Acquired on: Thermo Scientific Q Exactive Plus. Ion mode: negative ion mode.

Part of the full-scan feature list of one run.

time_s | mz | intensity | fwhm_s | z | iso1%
816 | 396.2371 | 1.2e5 | 4 | - | -
816 | 562.3755 | 1.2e5 | 4 | 1 | 30
817 | 538.1793 | 6.5e5 | 3 | 1 | 35
817 | 764.1916 | 5.7e5 | 4 | - | -
817 | 366.2653 | 5.7e5 | 3 | 1 | 25
817 | 523.3647 | 4.4e5 | 5 | 1 | 30
817 | 284.2235 | 3.3e5 | 2 | - | -
817 | 742.1487 | 2.8e5 | 4 | - | -
817 | 435.1521 | 1.8e5 | 3 | 1 | 37
817 | 1045.2615 | 1.1e5 | 3 | - | -
817 | 955.2531 | 1.0e5 | 2 | - | -
817 | 994.2651 | 1.0e5 | 2 | - | -
817 | 353.2314 | 9.8e5 | 3 | 1 | 19
817 | 421.2190 | 2.1e5 | 3 | - | -
817 | 479.3383 | 1.8e5 | 3 | 1 | 30
817 | 331.2495 | 1.5e5 | 3 | - | -
817 | 605.4768 | 1.1e5 | 3 | - | -
817 | 385.1689 | 9.7e4 | 3 | - | -
818 | 789.1939 | 1.1e6 | 3 | 1 | 25
818 | 466.2941 | 9.6e5 | 3 | 1 | 22
818 | 465.2865 | 5.1e5 | 3 | - | -
818 | 828.2062 | 4.9e5 | 4 | 1 | 29
818 | 446.2917 | 2.7e5 | 3 | 1 | 30
818 | 485.3026 | 2.6e5 | 3 | 1 | 30
818 | 806.1847 | 2.4e5 | 4 | 1 | 31
818 | 234.1504 | 2.1e5 | 3 | - | -
818 | 709.0394 | 1.3e5 | 4 | 1 | 20
818 | 351.2546 | 1.0e5 | 3 | - | -
818 | 779.1651 | 9.4e4 | 3 | - | -
819 | 505.3024 | 2.0e5 | 3 | 1 | 29
820 | 499.3106 | 1.1e6 | 6 | 1 | 29
820 | 313.2390 | 1.6e5 | 4 | 1 | 18
820 | 341.2337 | 1.4e5 | 3 | - | -
820 | 853.2333 | 5.9e5 | 4 | 1 | 29
820 | 571.2896 | 4.9e5 | 6 | 1 | 26
820 | 892.2466 | 3.0e5 | 4 | 1 | 34
820 | 870.2245 | 1.9e5 | 3 | 1 | 26
820 | 537.3286 | 1.8e5 | 5 | 1 | 32
821 | 271.2284 | 2.6e5 | 3 | 1 | 15
822 | 917.2497 | 3.1e5 | 4 | 1 | 32
822 | 180.9735 | 2.1e5 | 18 | - | -
822 | 956.2447 | 1.5e5 | 4 | 1 | 38
822 | 934.2408 | 1.3e5 | 3 | 1 | 25
822 | 485.3398 | 1.0e5 | 2 | - | -
822 | 173.9265 | 1.0e5 | 10 | - | -
822 | 1020.2599 | 1.0e5 | 3 | 1 | 33
823 | 981.2473 | 2.1e5 | 4 | 1 | 35
823 | 243.1970 | 1.8e5 | 3 | 1 | 13
823 | 471.3810 | 6.1e5 | 3 | 1 | 29
823 | 645.3265 | 2.0e5 | 5 | 1 | 29
823 | 495.2796 | 1.6e5 | 7 | 1 | 35
823 | 601.3391 | 1.2e5 | 2 | 1 | 32
823 | 357.2652 | 9.7e4 | 3 | 1 | 23
824 | 443.3135 | 1.0e5 | 2 | 1 | 22
824 | 165.0411 | 2.0e5 | 2 | - | -
825 | 257.2128 | 2.1e5 | 4 | 1 | 16
825 | 152.9784 | 2.1e5 | 18 | - | -
825 | 287.9719 | 2.0e5 | 16 | - | -
825 | 173.9788 | 1.7e5 | 20 | - | -
825 | 269.2128 | 1.7e5 | 3 | 1 | 16
825 | 298.0062 | 1.6e5 | 19 | 1 | 10
825 | 185.9499 | 1.4e5 | 18 | - | -
825 | 326.9829 | 1.2e5 | 17 | - | -
825 | 212.9376 | 1.2e5 | 9 | - | -
825 | 316.9481 | 1.1e5 | 16 | - | -
825 | 398.3281 | 1.1e5 | 3 | 1 | 28
825 | 1045.2624 | 1.5e5 | 4 | 1 | 37
825 | 523.3650 | 1.3e5 | 6 | 1 | 36
825 | 1109.2565 | 9.9e4 | 3 | 1 | 45
826 | 248.9610 | 2.4e5 | 17 | - | -
826 | 355.9591 | 1.1e5 | 16 | - | -
826 | 538.1797 | 1.1e5 | 3 | 1 | 36
826 | 84.9908 | 7.9e5 | 20 | - | -
826 | 151.9967 | 3.1e5 | 19 | 1 | 5
826 | 219.9844 | 1.6e5 | 19 | - | -
826 | 347.2598 | 1.1e5 | 7 | 1 | 25
827 | 129.9759 | 1.2e5 | 48 | - | -
827 | 191.0078 | 5.6e5 | 19 | - | -
827 | 144.9237 | 5.2e5 | 7 | - | -
827 | 432.2796 | 2.6e5 | 3 | 1 | 22
828 | 124.0018 | 1.1e6 | 17 | - | -
828 | 505.3028 | 1.1e5 | 4 | 1 | 30
828 | 479.3022 | 3.1e5 | 3 | 1 | 30
829 | 317.2339 | 3.0e5 | 3 | - | -
830 | 311.2023 | 1.1e6 | 3 | 1 | 22
830 | 361.2602 | 6.0e5 | 3 | 1 | 20
830 | 257.2128 | 4.0e5 | 3 | 1 | 16
830 | 524.3060 | 3.0e5 | 6 | 1 | 30
830 | 311.2597 | 2.1e5 | 4 | 1 | 18
830 | 331.2318 | 1.4e5 | 3 | 1 | 21
830 | 576.3397 | 9.6e4 | 5 | 1 | 31
831 | 449.3127 | 3.1e5 | 4 | 1 | 25
831 | 537.3289 | 2.3e5 | 5 | 1 | 32
831 | 493.3386 | 2.1e5 | 3 | 1 | 25
831 | 537.3636 | 1.1e5 | 3 | - | -
831 | 635.3810 | 1.0e5 | 3 | - | -
832 | 301.1665 | 6.9e5 | 3 | - | -
832 | 656.2516 | 4.0e5 | 3 | 1 | 44
832 | 405.2864 | 3.9e5 | 3 | 1 | 22
832 | 337.1435 | 3.6e5 | 3 | 1 | 14
